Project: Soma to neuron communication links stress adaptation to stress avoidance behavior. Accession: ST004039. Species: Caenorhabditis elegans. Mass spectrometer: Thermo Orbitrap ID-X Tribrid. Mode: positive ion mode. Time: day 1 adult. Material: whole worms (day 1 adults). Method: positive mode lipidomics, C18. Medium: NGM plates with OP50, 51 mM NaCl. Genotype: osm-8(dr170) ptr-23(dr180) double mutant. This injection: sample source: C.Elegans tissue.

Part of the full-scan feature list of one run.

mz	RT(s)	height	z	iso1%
756.444	155	2.1e5	1	51
692.413	155	1.9e5	-	-
383.168	155	1.6e5	-	-
622.371	156	4.5e5	1	31
655.398	156	4.0e5	-	-
372.347	156	3.3e5	-	-
842.453	156	2.0e5	1	62
406.280	156	1.8e5	-	-
634.452	156	1.8e5	-	-
339.141	156	1.5e5	-	-
302.196	159	3.4e5	-	-
418.243	159	3.1e5	-	-
258.279	159	2.6e5	-	-
480.280	159	1.5e5	-	-
590.426	161	2.1e5	-	-
284.331	161	1.4e5	-	-
618.376	162	1.1e6	1	35
309.279	162	5.6e5	-	-
506.287	162	5.3e5	1	33
512.415	162	2.6e5	-	-
636.386	162	2.0e5	-	-
425.214	162	1.5e5	-	-
445.636	164	6.8e5	3	86
306.240	164	5.0e5	-	-
1334.893	164	4.5e5	1	75
570.825	164	4.4e5	2	59
564.295	164	3.3e5	-	-
546.400	164	2.9e5	-	-
592.327	164	2.4e5	-	-
1140.643	164	1.8e5	-	-
294.191	164	1.7e5	-	-
515.384	164	1.5e5	-	-
724.418	164	1.5e5	-	-
362.254	164	1.4e5	-	-
1165.747	165	1.2e6	1	75
662.403	165	4.9e5	1	49
346.274	165	3.8e5	1	26
389.254	165	3.2e5	3	66
468.389	165	2.9e5	-	-
700.418	165	2.7e5	1	43
376.269	165	1.5e5	-	-
488.274	167	2.9e5	-	-
255.123	167	2.4e5	-	-
502.374	167	2.2e5	-	-
325.274	168	6.6e5	-	-
458.347	168	2.1e5	-	-
908.620	168	2.0e5	-	-
898.507	168	1.9e5	-	-
550.322	168	1.6e5	-	-
504.308	170	1.6e6	1	37
644.392	170	7.2e5	1	44
694.408	170	2.2e5	-	-
764.433	170	1.5e5	-	-
530.322	171	1.5e6	1	23
307.263	171	3.7e5	-	-
660.387	171	3.4e5	1	51
592.360	171	3.2e5	1	39
424.363	171	2.9e5	-	-
568.337	171	2.8e5	-	-
594.376	171	2.6e5	1	40
714.434	171	1.8e5	-	-
380.337	171	1.7e5	-	-
786.503	173	6.5e5	1	42
393.755	173	2.4e5	-	-
608.393	173	2.3e5	-	-
327.337	173	2.1e5	-	-
732.423	173	2.1e5	1	59
363.310	173	1.9e5	-	-
506.296	173	1.8e5	-	-
658.510	173	1.5e5	-	-
400.342	174	8.5e5	1	20
272.258	174	4.7e5	-	-
744.444	174	2.2e5	-	-
394.243	174	1.7e5	-	-
604.358	174	1.6e5	-	-
310.282	174	1.6e5	-	-
694.429	176	3.9e5	1	40
570.825	176	3.2e5	-	-
322.274	177	9.2e5	1	21
457.400	177	5.6e5	1	23
708.423	177	4.8e5	1	41
610.371	177	2.7e5	-	-
636.387	179	7.3e5	1	35
671.411	179	1.7e5	-	-
492.324	180	5.8e5	-	-
746.440	180	3.5e5	1	55
423.220	180	3.4e5	-	-
475.297	180	3.1e5	-	-
319.284	180	2.9e5	-	-
297.170	180	1.8e5	-	-
356.316	180	1.7e5	-	-
606.376	182	1.4e6	1	37
615.346	182	6.8e5	1	36
579.275	182	3.6e5	1	41
732.444	182	2.8e5	1	53
434.238	182	2.3e5	-	-
534.354	182	2.1e5	-	-
526.022	182	1.7e5	-	-
692.413	182	1.5e5	-	-
557.293	183	4.6e5	1	47
469.306	183	3.5e5	-	-
1334.894	183	3.5e5	-	-
703.956	183	2.9e5	-	-
301.164	185	1.9e5	-	-
275.258	185	1.9e5	-	-
518.322	186	2.1e5	-	-
748.456	186	2.1e5	-	-
527.435	186	1.6e5	-	-
626.381	186	1.5e5	-	-
1165.747	188	1.6e6	1	72
702.953	188	8.0e5	2	90
670.408	188	4.2e5	-	-
389.254	188	3.7e5	3	67
525.353	188	3.2e5	3	84
363.221	188	2.0e5	-	-
483.408	188	1.6e5	-	-
323.146	188	1.5e5	-	-
318.227	188	1.4e5	-	-
676.418	189	9.9e5	1	38
632.392	189	4.7e5	1	32
468.971	189	3.8e5	-	-
755.469	189	3.2e5	1	38
787.526	189	3.1e5	2	91
1404.899	189	2.4e5	1	73
270.279	189	2.0e5	-	-
600.468	189	1.9e5	-	-
443.334	189	1.7e5	-	-
396.223	189	1.5e5	-	-
622.409	191	2.0e5	-	-
502.290	193	8.1e5	1	26
556.442	193	3.2e5	-	-
575.345	193	1.4e5	-	-
339.289	194	1.6e6	1	22
684.423	194	9.0e5	1	41
1008.700	194	6.9e5	1	47
1001.657	194	3.4e5	1	44
1018.581	194	2.9e5	-	-
316.285	194	1.8e5	-	-
722.440	194	1.8e5	-	-
608.393	196	7.2e5	-	-
896.463	196	6.8e5	1	61
360.362	196	4.6e5	-	-
872.505	196	3.6e5	-	-
512.416	196	2.7e5	-	-
522.329	196	2.7e5	-	-
696.423	196	2.6e5	1	72
936.543	196	1.5e5	-	-
1057.791	197	1.4e6	1	54
1050.747	197	9.7e5	1	82
587.453	197	6.8e5	-	-
594.376	197	5.2e5	1	36
550.375	197	2.6e5	-	-
567.355	197	2.4e5	-	-
527.387	197	2.0e5	-	-
758.460	199	4.2e5	1	65
652.418	199	1.9e5	-	-
658.408	200	7.6e5	-	-
414.358	200	7.3e5	1	34
708.444	200	6.0e5	1	39
648.387	200	5.3e5	1	36
468.389	200	4.1e5	-	-
650.403	200	3.9e5	1	43
734.460	200	2.7e5	-	-
393.755	200	2.2e5	-	-
686.402	200	1.8e5	-	-
916.518	200	1.6e5	1	62
428.373	200	1.5e5	-	-
786.503	202	9.6e5	1	39
624.387	202	7.2e5	1	38
688.418	203	2.7e5	-	-
344.207	203	2.4e5	-	-
508.339	203	2.1e5	-	-
286.274	203	2.1e5	-	-
424.363	205	4.6e5	-	-
502.290	205	3.4e5	-	-
393.336	205	3.0e5	-	-
642.374	205	3.0e5	-	-
410.238	205	1.5e5	-	-
702.434	206	6.7e5	1	47
486.346	206	3.2e5	-	-
714.434	206	2.5e5	-	-
350.326	206	2.4e5	-	-
718.466	206	2.2e5	-	-
323.294	206	1.9e5	-	-
770.459	206	1.8e5	-	-
417.321	208	1.6e6	1	22
357.300	208	1.6e6	1	25
439.303	208	1.5e6	1	27
462.379	208	1.3e6	1	24
678.433	208	4.3e5	-	-
380.337	208	4.0e5	-	-
659.411	208	3.1e5	-	-
289.274	208	3.1e5	-	-
410.363	208	2.4e5	-	-
310.274	208	2.1e5	-	-
816.481	208	1.8e5	-	-
592.360	208	1.6e5	-	-
344.243	208	1.6e5	-	-
617.356	209	1.5e6	1	39
506.323	209	8.8e5	-	-
